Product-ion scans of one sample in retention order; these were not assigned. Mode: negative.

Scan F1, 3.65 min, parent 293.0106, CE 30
Top: 120.9821,230.9872. High: 43.0012,138.9897,215.9711,221.1555.

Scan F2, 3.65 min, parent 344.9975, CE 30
Top: 59.0144,201.0250,203.0224. High: 143.0188,157.0354. Mid: 158.9952,159.0324,187.0137,202.0277,202.9912. Low: 44.9972.

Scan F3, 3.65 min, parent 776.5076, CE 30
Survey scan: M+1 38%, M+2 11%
Top: 776.5074. Low: 241.0080.

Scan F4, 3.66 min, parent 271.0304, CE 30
Top: 61.9888,96.9576,129.0179. High: 99.0110,124.0019. Mid: 85.0303.

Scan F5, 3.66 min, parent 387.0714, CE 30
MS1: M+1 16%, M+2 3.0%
Top: 59.0141,215.0357. High: 60.9934,168.9961,184.9762,215.0254,300.9933,327.0460,343.1799,357.2128. Mid: 61.9859,61.9915,200.0188.

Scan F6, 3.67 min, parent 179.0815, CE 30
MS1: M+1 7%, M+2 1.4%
Top: 59.0147,107.0357,108.0458,147.0303,150.0555,162.0533. High: 120.0500,132.0461,134.0622,160.0419. Mid: 118.0254,179.0821. Low: 91.0172.

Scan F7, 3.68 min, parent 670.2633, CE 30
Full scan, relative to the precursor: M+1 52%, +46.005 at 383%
Top: 295.9853,670.2639. High: 152.9978,554.1924.

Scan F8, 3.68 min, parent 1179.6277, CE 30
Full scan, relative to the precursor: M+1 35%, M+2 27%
Top: 1119.6122. High: 817.3812,1119.5587. Low: 843.3799.

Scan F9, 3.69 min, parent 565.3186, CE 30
Top: 437.2664. High: 152.9963.

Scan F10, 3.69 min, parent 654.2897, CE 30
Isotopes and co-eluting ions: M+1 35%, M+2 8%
Top: 594.2736. High: 280.0083,538.2362. Mid: 538.2780,654.2957.

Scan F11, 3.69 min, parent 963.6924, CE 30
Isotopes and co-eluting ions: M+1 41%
Top: 963.6880,963.7219. High: 963.8470.

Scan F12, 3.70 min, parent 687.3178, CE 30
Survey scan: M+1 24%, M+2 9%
Top: 415.1422,687.3160. High: 289.1754,397.1284. Mid: 245.1978,397.1501. Low: 89.0262.

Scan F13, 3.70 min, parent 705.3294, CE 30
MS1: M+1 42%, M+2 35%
Top: 289.1801,397.1321,415.1483. Mid: 101.0239,143.0423,161.0451,179.0577,227.1855,235.0767,263.0817,271.1808.

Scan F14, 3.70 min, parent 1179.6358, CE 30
Top: 1119.6110. High: 817.3958. Mid: 559.1794,843.4188. Low: 861.4006,1119.7107.

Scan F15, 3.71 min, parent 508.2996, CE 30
Top: 421.2608.

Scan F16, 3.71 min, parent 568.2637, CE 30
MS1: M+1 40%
Top: 153.0021,463.9818,494.3580. High: 481.2527.

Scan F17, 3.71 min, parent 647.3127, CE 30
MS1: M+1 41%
Top: 603.2763. Mid: 152.9936,241.0038,315.0433,331.2597,585.2707. Low: 315.0563,320.1281,473.1931.

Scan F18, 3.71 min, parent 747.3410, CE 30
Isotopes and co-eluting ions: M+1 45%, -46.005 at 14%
Top: 687.3167. High: 217.0098,271.1715,289.1748,397.1385,415.1323,415.1489.

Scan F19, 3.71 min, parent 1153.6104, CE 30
Top: 1093.5959. Mid: 817.3747,835.3790.

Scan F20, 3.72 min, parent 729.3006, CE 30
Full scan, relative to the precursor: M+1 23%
Top: 625.2413,647.3208,669.2834,729.2990. High: 355.0241,625.2679. Mid: 61.9887,355.0353,669.3085.

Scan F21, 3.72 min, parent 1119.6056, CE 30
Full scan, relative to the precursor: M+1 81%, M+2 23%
Top: 1119.6080. High: 817.3665,843.3996. Mid: 541.1613,559.1794,817.4058,835.4010,861.4081. Low: 559.2011.

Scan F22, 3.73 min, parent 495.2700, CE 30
Top: 437.2703. High: 152.9893,152.9991,283.2578,437.2447. Mid: 59.0142,61.9887,416.8553. Low: 136.9630.

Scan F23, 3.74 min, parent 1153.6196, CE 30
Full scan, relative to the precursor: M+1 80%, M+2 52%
Top: 1093.5925. Mid: 835.4036.

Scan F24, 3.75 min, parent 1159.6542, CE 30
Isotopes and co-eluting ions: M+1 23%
Top: 1099.6470. High: 1099.5958,1099.6183. Mid: 643.2841,843.4167. Low: 1098.6564.

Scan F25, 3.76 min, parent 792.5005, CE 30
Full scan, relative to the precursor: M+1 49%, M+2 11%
Top: 792.5038. Low: 792.5817.

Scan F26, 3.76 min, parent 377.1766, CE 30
Top: 59.0144. High: 265.1467.

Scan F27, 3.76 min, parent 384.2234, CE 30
Top: 217.0005. High: 173.0132. Mid: 59.0147,131.0807,156.9790,159.0094,198.9919,210.1123. Low: 61.9854,112.0834,173.1021,254.2238,268.1772,384.2276.

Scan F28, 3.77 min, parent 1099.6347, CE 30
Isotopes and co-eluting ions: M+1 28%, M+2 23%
Top: 1099.6423. High: 541.1697.

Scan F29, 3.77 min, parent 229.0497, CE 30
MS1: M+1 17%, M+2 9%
Top: 61.9885. Mid: 59.0151,155.0497.

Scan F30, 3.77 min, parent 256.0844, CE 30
Top: 182.0459. High: 59.0150,80.9648,136.9917. Mid: 61.9865,78.9887,79.9578.

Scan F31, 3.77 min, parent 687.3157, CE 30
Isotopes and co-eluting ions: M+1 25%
Top: 289.1823. High: 415.1367.

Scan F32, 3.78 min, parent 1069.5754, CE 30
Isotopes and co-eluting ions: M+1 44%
Top: 1069.5713. Mid: 559.1920.

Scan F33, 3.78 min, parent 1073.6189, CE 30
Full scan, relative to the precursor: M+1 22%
Top: 397.1486,1073.6111.

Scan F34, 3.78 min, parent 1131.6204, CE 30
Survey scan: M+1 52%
Top: 1071.6119. Mid: 541.1725,1071.6639,1072.2460. Low: 1071.5599.

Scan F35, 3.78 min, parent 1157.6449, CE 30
Top: 1097.6122. Mid: 1097.6460,1097.6703.

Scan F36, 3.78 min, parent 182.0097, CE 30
Top: 79.9596. High: 136.9910. Mid: 80.9627.

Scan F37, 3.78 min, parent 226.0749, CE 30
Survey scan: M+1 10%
Top: 59.0144,152.0388. High: 79.9574. Low: 106.9802.

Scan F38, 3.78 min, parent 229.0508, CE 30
Top: 61.9888. Mid: 59.0134,79.9574. Low: 99.0115,152.0405,155.0399.

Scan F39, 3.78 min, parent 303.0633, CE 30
Top: 197.0579. High: 111.0601,140.9947,141.0083,161.0096,203.0161. Mid: 59.0108,59.0183,110.0566,141.0134,159.0113,160.0068.

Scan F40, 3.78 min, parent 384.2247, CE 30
Top: 217.0034. High: 59.0147,173.0154. Mid: 131.0802,156.9781,159.0175,210.1217. Low: 174.9915,268.1683.

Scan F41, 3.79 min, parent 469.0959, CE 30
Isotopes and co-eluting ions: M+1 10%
Top: 231.0281. High: 145.0128,263.0573. Mid: 88.9905,129.0150.

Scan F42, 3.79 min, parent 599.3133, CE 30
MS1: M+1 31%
Top: 599.3196. High: 485.2679. Mid: 152.9930,264.9710,283.2638. Low: 315.0457,485.2463.

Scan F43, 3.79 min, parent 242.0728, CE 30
Top: 61.9884.

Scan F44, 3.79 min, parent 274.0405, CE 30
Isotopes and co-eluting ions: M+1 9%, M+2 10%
Top: 106.9804. Mid: 80.9681. Low: 79.9532.

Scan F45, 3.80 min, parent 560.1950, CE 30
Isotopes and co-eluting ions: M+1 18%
Top: 152.0375,226.0745.

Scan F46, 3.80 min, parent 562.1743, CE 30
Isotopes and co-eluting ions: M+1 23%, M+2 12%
Top: 106.9804,166.0525,228.0565,274.0399. Mid: 60.9924,152.0396,154.0403,184.0553,226.0770.

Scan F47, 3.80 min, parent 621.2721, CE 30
Top: 577.2307,577.2581,621.2656. Low: 204.0805.

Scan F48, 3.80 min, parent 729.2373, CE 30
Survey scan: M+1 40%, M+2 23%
Top: 228.0529,274.0453. High: 226.0702. Mid: 166.0562,184.0601.

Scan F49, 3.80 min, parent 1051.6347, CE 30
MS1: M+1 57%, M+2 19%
Top: 1051.6234. High: 797.4078. Mid: 795.3857,815.4313. Low: 795.4273.

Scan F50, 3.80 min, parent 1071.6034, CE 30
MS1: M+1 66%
Top: 1071.6073. High: 835.4322. Mid: 817.3960.

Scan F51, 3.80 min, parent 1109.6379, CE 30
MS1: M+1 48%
Top: 1049.6366. High: 1049.6008. Mid: 813.4080. Low: 1049.6802.

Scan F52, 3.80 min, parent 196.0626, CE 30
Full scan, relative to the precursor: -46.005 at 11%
Top: 80.9659.

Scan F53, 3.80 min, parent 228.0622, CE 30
Top: 59.0146,79.9577. High: 60.9938,106.9806,154.0336. Mid: 80.9644,81.9529,108.9750,136.0062. Low: 153.0367.

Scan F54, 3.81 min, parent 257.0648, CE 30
Top: 59.0163,80.9657. High: 60.0187,79.9558,94.0294,156.9855,182.0476,183.0563.

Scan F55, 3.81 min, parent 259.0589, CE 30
Top: 61.9893. High: 96.9555. Mid: 41.9991,59.0162,87.0106,96.9612.

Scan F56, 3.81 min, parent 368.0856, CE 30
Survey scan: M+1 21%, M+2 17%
Top: 201.0226. High: 59.0144. Mid: 157.0326.

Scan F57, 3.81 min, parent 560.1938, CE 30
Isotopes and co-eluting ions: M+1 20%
Top: 152.0391,226.0756. Mid: 59.0134.

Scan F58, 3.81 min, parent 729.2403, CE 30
Top: 228.0525,274.0397. High: 166.0489,184.0696,226.0839. Mid: 106.9803,562.2579. Low: 79.9585.

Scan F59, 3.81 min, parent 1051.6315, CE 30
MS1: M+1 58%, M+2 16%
Top: 1051.6394. Mid: 795.3906. Low: 341.1103,541.1663,559.1848,787.4016,797.3945,797.4198,813.4105,889.5705,1048.3220.

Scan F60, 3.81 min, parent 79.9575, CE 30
Top: 79.9589. High: 63.9621.

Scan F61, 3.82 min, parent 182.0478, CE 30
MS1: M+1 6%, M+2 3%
Top: 79.9588. High: 136.9941. Mid: 80.9640,136.9891.

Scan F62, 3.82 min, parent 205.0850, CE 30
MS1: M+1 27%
Top: 59.0160,105.0657.

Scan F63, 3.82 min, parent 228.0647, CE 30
Top: 79.9577. High: 59.0137,60.9933,106.9810,154.0352. Mid: 61.0177,81.9526,136.0068,153.0445,166.0546. Low: 80.9627,151.0273.

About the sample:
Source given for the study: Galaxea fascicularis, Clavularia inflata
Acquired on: ABI Sciex 6600 TripleTOF
Study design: Two symbiotic corals, the stony coral Galaxea fascicularis and the soft coral Clavularia inflata, were exposed to acute heat stress (33 °C for 72 h) or kept at 27 °C. Whole holobiont metabolomes were compared to identify lineage-specific thermal responses.
Material: whole coral holobiont
Time: 72 h
Treatment: control (27 °C)
Method: HILIC, negative mode
Study: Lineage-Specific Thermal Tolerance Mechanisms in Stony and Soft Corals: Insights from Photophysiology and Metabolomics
